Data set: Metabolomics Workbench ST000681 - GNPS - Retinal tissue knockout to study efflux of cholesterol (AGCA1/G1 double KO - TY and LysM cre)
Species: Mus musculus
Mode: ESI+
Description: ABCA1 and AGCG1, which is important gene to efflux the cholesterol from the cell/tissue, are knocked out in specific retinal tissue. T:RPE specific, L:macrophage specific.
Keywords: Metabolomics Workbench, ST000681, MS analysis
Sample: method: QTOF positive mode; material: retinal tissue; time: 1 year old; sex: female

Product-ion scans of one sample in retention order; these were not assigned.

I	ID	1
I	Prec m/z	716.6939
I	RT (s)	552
                mz  RelativeIntensity
-------------------------------------
          716.6946                100
          696.5974                 99
           59.0625                 34
          640.6307                 12

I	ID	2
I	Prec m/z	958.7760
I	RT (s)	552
                mz  RelativeIntensity
-------------------------------------
          680.6226                100
          958.7759                 36
          301.1410                 30
          716.6952                 22
          696.5963                  9

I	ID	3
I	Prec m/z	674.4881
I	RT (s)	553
                mz  RelativeIntensity
-------------------------------------
          639.6234                100
          359.3461                 27
          664.6533                 12
          642.6390                  9

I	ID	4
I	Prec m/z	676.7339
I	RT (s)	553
                mz  RelativeIntensity
-------------------------------------
          641.6334                100
          361.3559                 50
          360.3522                 47
          643.2985                 28
          643.0950                 24
          643.4843                 22
          640.6326                 19
          642.6987                 19
          643.6751                 16
          639.6166                 13
          659.6452                 10
          642.9257                  6
          643.8887                  4

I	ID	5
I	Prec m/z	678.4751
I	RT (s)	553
                mz  RelativeIntensity
-------------------------------------
          643.6393                100
          641.6355                 64
          361.3575                 17
          360.3541                 12
          362.3597                  7
          642.6395                  6

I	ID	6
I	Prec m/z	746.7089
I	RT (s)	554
                mz  RelativeIntensity
-------------------------------------
          643.6399                100
          641.6321                 14
          746.7108                 13
          738.5806                  9
           88.1113                  9
          680.6229                  7
           89.0712                  5
          361.3566                  4
          642.6479                  4

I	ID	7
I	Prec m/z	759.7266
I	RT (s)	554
                mz  RelativeIntensity
-------------------------------------
          643.6376                100
          759.7305                 16
          746.7056                 16
          640.6293                 13
          680.6230                 13
          745.7429                 12
          641.6393                 10
          738.5811                  8
          678.6656                  7
          102.0908                  6
          746.6515                  6
          746.5687                  5
          184.0733                  4

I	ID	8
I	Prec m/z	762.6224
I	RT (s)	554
                mz  RelativeIntensity
-------------------------------------
          680.6224                100
          762.6125                 99
          643.6395                 29
          184.0728                 14
          759.5999                  8
          759.7260                  7
          745.7401                  7
          702.6038                  6
          746.7169                  5
          640.6297                  5
          641.6301                  5

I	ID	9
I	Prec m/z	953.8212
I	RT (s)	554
                mz  RelativeIntensity
-------------------------------------
          680.6224                100
          640.6303                 93
          762.6143                 82
          279.1592                 42
          675.6711                 35
          643.6404                 16
          205.0851                 12
          360.3531                  9
          184.0730                  8
          149.0231                  7
          702.6040                  6
          759.5938                  5
          759.7342                  4

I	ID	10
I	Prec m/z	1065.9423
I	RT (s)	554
                mz  RelativeIntensity
-------------------------------------
          640.6306                100
          680.6217                 40
          675.6648                 38
          762.6061                 37
          391.2843                 26
          279.1599                 26
          953.8135                 11
         1065.9429                  7
          360.3528                  7
          643.6356                  6
          149.0218                  5
          205.0852                  5

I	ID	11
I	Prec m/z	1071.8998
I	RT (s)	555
                mz  RelativeIntensity
-------------------------------------
         1071.9044                100
          640.6293                 94
          680.6219                 68
          413.2668                 67
          681.6271                 61
          414.2688                 37
          675.6685                 32
          391.2845                 31
          762.6147                 24
          279.1582                 11
         1065.9421                 10
          360.3516                  4
          643.6398                  4
          953.8188                  4
          953.7681                  4

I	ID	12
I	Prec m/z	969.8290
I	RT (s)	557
                mz  RelativeIntensity
-------------------------------------
          969.8397                100
          898.7319                 23
          184.0725                 16
          553.4644                  5
          881.7058                  4
          713.5970                  3
          863.7021                  2
          385.2726                  1

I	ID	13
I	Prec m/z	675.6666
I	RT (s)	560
                mz  RelativeIntensity
-------------------------------------
          640.6306                100
          360.3532                 18
          675.6690                 14

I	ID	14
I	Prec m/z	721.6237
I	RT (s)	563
                mz  RelativeIntensity
-------------------------------------
          577.5192                100
          721.6270                 35
          577.4247                  9
           59.0623                  6

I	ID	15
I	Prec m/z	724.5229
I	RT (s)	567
                mz  RelativeIntensity
-------------------------------------
          712.6403                100
          627.5351                 74
          603.5392                 64
          495.4388                 38
          439.3786                 35
          467.4107                 23
          724.5245                 20
          325.3084                 13
          440.4079                 11
          523.4688                 11
          551.5032                  9
          411.3476                  9
          603.4376                  8

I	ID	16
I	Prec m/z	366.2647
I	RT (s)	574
                mz  RelativeIntensity
-------------------------------------
           88.1130                100
          301.1427                 53
          366.2653                 12

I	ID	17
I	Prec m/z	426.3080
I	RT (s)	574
                mz  RelativeIntensity
-------------------------------------
          413.2662                100
          301.1420                 20
          366.2644                 15

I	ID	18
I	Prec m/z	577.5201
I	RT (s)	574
                mz  RelativeIntensity
-------------------------------------
          577.5209                100
          413.2666                 71
          301.1409                 14
          366.2631                 13
          426.3079                  5
          409.2778                  4

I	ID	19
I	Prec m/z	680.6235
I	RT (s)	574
                mz  RelativeIntensity
-------------------------------------
          680.6229                100
          577.5179                 80
          413.2652                 38
          663.4526                 17
          366.2625                  6
          301.1387                  6
          607.3900                  5
          551.3248                  4

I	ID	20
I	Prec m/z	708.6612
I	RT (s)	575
                mz  RelativeIntensity
-------------------------------------
          680.6230                100
          577.5190                 40
          413.2673                 15
          663.4568                 15
          551.3303                  4
          607.3864                  4

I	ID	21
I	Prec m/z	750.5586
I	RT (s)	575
                mz  RelativeIntensity
-------------------------------------
          750.5582                100
          680.6176                100
          708.6530                 61
          577.5198                 28
          663.4552                 14
          413.2696                 11
           88.1124                 10
          708.4227                  6
          607.3884                  5

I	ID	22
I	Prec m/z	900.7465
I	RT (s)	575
                mz  RelativeIntensity
-------------------------------------
          750.5530                100
          680.6218                 44
          708.6500                 27
          577.5224                 13
          900.7419                 10
          663.4557                  7
          750.7481                  5
          750.6481                  4

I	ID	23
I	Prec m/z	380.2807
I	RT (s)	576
                mz  RelativeIntensity
-------------------------------------
          149.0233                100
          102.1283                 86
          121.0283                 11

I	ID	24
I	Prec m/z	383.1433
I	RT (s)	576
                mz  RelativeIntensity
-------------------------------------
          149.0227                100
          301.1429                 73
          380.2760                 28
          383.1472                  4

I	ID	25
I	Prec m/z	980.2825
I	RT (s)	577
                mz  RelativeIntensity
-------------------------------------
          980.2783                100
          429.0894                 14
          503.1085                 12
          355.0706                  9
          760.5858                  7
          299.0621                  5
          281.0517                  3
          963.2536                  3
          359.0291                  2
          415.0368                  2
          221.0843                  2
          239.0946                  2
          295.1036                  2
          341.0184                  1
          478.3897                  1
          369.1226                  1
          977.1486                  1
          184.0716                  1
          225.0423                  1
          725.1637                  1
          577.1254                  1

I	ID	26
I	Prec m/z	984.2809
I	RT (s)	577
                mz  RelativeIntensity
-------------------------------------
          984.2766                100
          980.2812                 51
          429.0899                 11
          503.1093                  8
          355.0706                  7
          299.0618                  7
          359.0288                  4
          431.0877                  4
          505.1053                  3
          239.0943                  3
          415.0374                  2
          357.0682                  2
          430.0894                  2

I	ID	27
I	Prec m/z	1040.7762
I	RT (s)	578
                mz  RelativeIntensity
-------------------------------------
         1040.7710                100
          695.5039                 27
         1021.3083                 18
         1023.7436                  3
          385.2747                  1

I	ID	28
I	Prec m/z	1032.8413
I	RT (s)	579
                mz  RelativeIntensity
-------------------------------------
         1032.8394                100
          788.6162                 21
          603.5315                 13
          184.0721                  9
          788.8940                  2
          788.4984                  1

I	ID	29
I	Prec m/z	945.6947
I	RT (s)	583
                mz  RelativeIntensity
-------------------------------------
          945.6971                100
          940.7410                 54
          595.4738                 12

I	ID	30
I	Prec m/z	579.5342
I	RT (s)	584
                mz  RelativeIntensity
-------------------------------------
          301.1414                100
          579.5334                 13
          235.1678                  5

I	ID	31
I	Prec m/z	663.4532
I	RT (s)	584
                mz  RelativeIntensity
-------------------------------------
          301.1419                100
          663.4506                 17
          579.5359                 15
          579.2978                 13
          551.3275                  4
          495.2622                  4

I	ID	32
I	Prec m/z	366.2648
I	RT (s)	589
                mz  RelativeIntensity
-------------------------------------
           88.1127                100
          301.1423                 27
          366.2643                 20

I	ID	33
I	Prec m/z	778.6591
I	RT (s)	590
                mz  RelativeIntensity
-------------------------------------
          721.4830                100
          743.6156                 55
          778.6578                 54
          366.2640                 32
          491.3409                 19
          761.6321                 18
          271.0488                 10
          721.5613                  8
          239.0562                  5
          255.0546                  5

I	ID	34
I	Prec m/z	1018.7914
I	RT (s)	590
                mz  RelativeIntensity
-------------------------------------
         1018.7828                100
          413.2665                 53
          803.5439                 21
          673.5228                 16
          743.6235                 13
          778.6608                 12
          721.4817                 10
          803.7240                  6
          761.6339                  5
          491.3441                  4
          695.5062                  3
          743.4625                  3
          778.5806                  2

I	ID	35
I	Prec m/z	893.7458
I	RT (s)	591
                mz  RelativeIntensity
-------------------------------------
          792.7064                100
          651.5336                 61
          792.5583                 58
          893.7539                 42
          521.4551                 39
          547.4696                 19
          519.4426                 15
          549.4901                 15
          495.4463                  9
          493.4218                  7
          876.7097                  5
          577.5249                  5
          846.6750                  5
          858.7024                  5

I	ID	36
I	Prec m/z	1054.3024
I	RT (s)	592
                mz  RelativeIntensity
-------------------------------------
         1054.2974                100
          355.0696                 16
          429.0888                 11
          503.1081                 10
         1037.2734                  5
          299.0620                  5
          577.1263                  3
          281.0508                  3
          968.7731                  3
          221.0837                  2
          239.0944                  2
          295.1030                  2
          415.0370                  2
          359.0283                  2
          369.1219                  2
         1050.9302                  1
          341.0175                  1
          225.0421                  1
          489.0523                  1

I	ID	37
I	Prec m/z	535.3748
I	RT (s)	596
                mz  RelativeIntensity
-------------------------------------
          535.3807                100
          197.0827                 39
          467.7532                 19
          119.0929                  5
           88.1141                  4

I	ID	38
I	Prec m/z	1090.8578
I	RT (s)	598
                mz  RelativeIntensity
-------------------------------------
          973.7291                100
         1009.7994                 42
         1090.8689                 40

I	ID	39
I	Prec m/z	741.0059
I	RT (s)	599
                mz  RelativeIntensity
-------------------------------------
          369.3500                100
          579.5337                 93
          714.6065                 51
          741.0030                 46
          694.5361                 17
          367.3381                 14
          576.8464                 10
          385.3474                  8
          714.6943                  6
          658.9260                  5

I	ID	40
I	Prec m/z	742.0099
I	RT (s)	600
                mz  RelativeIntensity
-------------------------------------
          742.0086                100
          579.5344                 27
          577.8545                 20
          369.3517                 18
          714.6044                 16
          576.8441                 11
          659.9307                  9
          694.5394                  6
          658.9208                  4
          627.5324                  4
          367.3321                  2
          714.6716                  1
          385.3431                  1

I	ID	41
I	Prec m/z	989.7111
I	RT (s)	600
                mz  RelativeIntensity
-------------------------------------
          870.7552                100
          989.6996                 22
          573.4888                 18
          742.0063                 14
          575.5049                 14
          871.2664                 13
          853.7275                 12
          597.4899                 10
          599.5057                  8

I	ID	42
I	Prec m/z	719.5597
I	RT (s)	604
                mz  RelativeIntensity
-------------------------------------
          563.4443                100
          619.4745                 86
          719.5576                 48
          574.4762                 36
          573.4497                 30
          309.2352                 21
          673.5406                 18
          701.7181                 13
          673.5796                 13
          195.0959                 13
          573.4843                 12
          251.1194                  9
          127.0924                  8
          143.1515                  7
          195.1054                  7
           59.0608                  5
          309.2076                  5
          305.1901                  5
          603.4808                  5
          575.4789                  5

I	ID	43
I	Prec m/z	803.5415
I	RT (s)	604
                mz  RelativeIntensity
-------------------------------------
          799.6838                100
          794.7264                 76
          413.2678                 39
          521.4593                 24
          523.4755                 19
          549.4893                 18
          803.5370                  9
          619.4761                  7
          495.4445                  6

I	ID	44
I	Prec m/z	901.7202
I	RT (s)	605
                mz  RelativeIntensity
-------------------------------------
          901.7298                100
          899.7138                 78
          896.7724                 65
          894.7594                 20
          799.6780                 14
          549.4901                 10
          794.7263                 10
          599.5068                  5
          413.2672                  5
          575.5070                  4
          879.7465                  4
          623.5092                  4
          601.5149                  4
          625.5168                  4
          551.5162                  3

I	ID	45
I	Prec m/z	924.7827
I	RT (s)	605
                mz  RelativeIntensity
-------------------------------------
          920.7761                100
          575.5057                 28
          901.7264                 21
          924.7924                  8
          896.7720                  7
          599.5048                  7
          623.5067                  6
          647.5046                  6
          899.7154                  6
          903.7532                  5

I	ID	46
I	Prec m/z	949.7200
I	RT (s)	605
                mz  RelativeIntensity
-------------------------------------
          920.7769                100
          575.5042                 22
          901.7368                 19
          924.7966                 16
          896.7837                  7
          599.5052                  7
          647.5089                  6
          623.4971                  5

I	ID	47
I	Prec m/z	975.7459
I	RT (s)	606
                mz  RelativeIntensity
-------------------------------------
          975.7496                100
          920.7734                 95
          949.7691                 50
          575.5035                 18
          901.7327                 17
          924.7831                 14
          896.7701                  5
          623.5080                  4
          599.5057                  4

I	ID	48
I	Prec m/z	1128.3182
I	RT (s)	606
                mz  RelativeIntensity
-------------------------------------
         1128.3232                100
          429.0911                 15
          355.0717                 13
          975.7512                  7
          503.1107                  7
         1111.2980                  6
          920.7794                  3
          299.0634                  3
          281.0522                  3
          221.0848                  2
          577.1287                  2
          295.1037                  2
          949.7536                  2
          369.1251                  2
          239.0954                  2
         1124.7196                  2
          415.0381                  1
          651.1506                  1
          359.0302                  1
          341.0201                  1
         1095.2592                  1
          489.0550                  1

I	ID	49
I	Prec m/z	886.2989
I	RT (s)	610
                mz  RelativeIntensity
-------------------------------------
          886.2965                100
          581.8361                 45
          613.8929                 24
          851.7128                 23
          582.8391                  4
          580.8309                  4
          612.8851                  2
          614.8948                  2

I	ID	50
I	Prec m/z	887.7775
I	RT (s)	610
                mz  RelativeIntensity
-------------------------------------
          581.8376                100
          613.8942                 57
          887.7844                 23
          582.8400                 21
          583.8437                 11
          614.8958                 11
          580.8306                  9
          886.2150                  7
          615.9041                  5
          612.8888                  4

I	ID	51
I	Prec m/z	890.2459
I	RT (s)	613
                mz  RelativeIntensity
-------------------------------------
          877.7238                100
          890.2476                 30
          882.2768                 26
          882.5220                  9
          882.7780                  8
          697.5253                  5
          882.7015                  4

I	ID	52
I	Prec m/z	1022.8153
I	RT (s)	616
                mz  RelativeIntensity
-------------------------------------
         1001.7643                100
          927.7440                 73
         1022.8123                 21

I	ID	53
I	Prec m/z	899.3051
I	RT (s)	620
                mz  RelativeIntensity
-------------------------------------
          577.5190                100
          853.7259                 52
          625.5198                 52
          578.5211                 31
          599.5015                 29
          881.7574                 28
          551.5005                 26
          626.5200                 19
          882.7592                 13
          899.3054                 12
          313.2739                 10
          287.2360                  9
          600.5042                  7
          552.5043                  7
          339.2914                  6
          269.2269                  5
          203.1787                  4

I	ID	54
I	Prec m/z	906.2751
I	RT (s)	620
                mz  RelativeIntensity
-------------------------------------
          899.7924                100
          898.7908                 60
          577.5139                 26
          578.5217                 16
          625.5221                 12
          626.5230                 10
          853.7295                  9
          882.7674                  7
          599.5048                  6
          551.5018                  5
          600.5082                  5
          881.7646                  5
          552.5081                  4

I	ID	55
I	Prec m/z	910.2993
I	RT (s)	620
                mz  RelativeIntensity
-------------------------------------
          899.7886                100
          910.3033                 68
          898.7836                 64
          906.3212                 49
          906.7621                 29
          577.5164                 18
          578.5239                 13
          626.5267                 10
          625.5181                  9
          606.8450                  8
          607.8531                  7
          882.7707                  7
          609.8664                  7
          853.7324                  7
          565.5178                  7
          608.8619                  7
          551.5043                  5
          605.8317                  5
          599.5009                  4
          600.5023                  4

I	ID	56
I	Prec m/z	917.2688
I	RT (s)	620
                mz  RelativeIntensity
-------------------------------------
          612.8842                100
          613.8903                 86
          611.8796                 23
          614.8961                 17
          914.4228                  5

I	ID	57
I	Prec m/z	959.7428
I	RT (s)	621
                mz  RelativeIntensity
-------------------------------------
          953.7549                100
          948.7988                 57
          612.8813                 40
          613.8917                 20
           59.0623                 15
          627.5356                  8
          917.3501                  7
          603.5367                  7
          954.3384                  6
          954.3739                  5
          959.7429                  4

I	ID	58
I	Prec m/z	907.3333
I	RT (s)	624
                mz  RelativeIntensity
-------------------------------------
          900.8045                100
          601.5194                 58
          907.3198                 38
          603.5347                 29
          879.7419                 26
          883.7781                  8
          577.5210                  6
          627.5338                  6
          613.8934                  5
          599.5014                  4

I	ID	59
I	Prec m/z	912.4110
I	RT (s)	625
                mz  RelativeIntensity
-------------------------------------
          608.8622                100
          609.8669                 94
          607.8552                 89
          610.8738                 69
          611.8802                 49
          900.8044                 44
          907.3285                 38
          612.8859                 31
          907.7690                 20
          601.5192                 19
          613.8892                 15
          879.7358                 14
          606.8459                 11
          603.5344                 10
          883.7752                  4

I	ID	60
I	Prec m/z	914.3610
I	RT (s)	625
                mz  RelativeIntensity
-------------------------------------
          610.8737                100
          609.8672                 91
          611.8795                 77
          612.8858                 45
          912.3199                 29
          608.8621                 21
          613.8931                 20
          607.8558                 10
